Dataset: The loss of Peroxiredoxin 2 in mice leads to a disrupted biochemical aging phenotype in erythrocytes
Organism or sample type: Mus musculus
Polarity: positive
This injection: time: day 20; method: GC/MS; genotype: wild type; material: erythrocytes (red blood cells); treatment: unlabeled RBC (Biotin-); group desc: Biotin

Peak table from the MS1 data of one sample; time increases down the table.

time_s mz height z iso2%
965 162.9 8.3e4 - -
965 204.6 7.5e4 - -
965 325.0 2.0e5 - -
966 131.2 7.6e4 - -
966 95.3 6.5e4 - -
966 415.2 1.1e5 - -
966 266.0 6.5e4 - -
966 203.8 6.5e4 - -
966 342.1 1.9e5 - -
966 190.5 1.3e5 - -
967 265.2 1.2e5 - -
967 177.3 9.4e4 - -
967 343.3 8.4e4 - -
968 205.2 1.6e5 - -
968 249.1 1.0e5 - -
968 356.2 8.2e4 - -
968 119.0 1.3e5 - -
968 203.0 6.5e4 - -
968 268.8 6.6e4 - -
968 77.1 7.0e4 - -
969 329.0 6.6e4 - -
969 135.1 9.8e4 - -
969 190.2 9.0e4 - -
969 220.7 8.0e4 - -
969 248.8 8.0e4 - -
970 180.2 6.4e4 - -
970 132.2 9.2e4 - -
970 284.2 6.9e4 - -
970 279.6 6.9e4 - -
970 179.1 9.1e4 - -
970 59.1 8.8e4 - -
970 415.3 7.5e4 - -
970 197.2 6.4e4 - -
971 119.0 9.8e4 - -
971 428.7 7.9e4 - -
971 283.2 2.4e5 - -
971 266.2 9.1e4 - -
971 295.2 8.2e4 - -
971 72.1 1.5e5 - -
972 328.9 6.7e4 - -
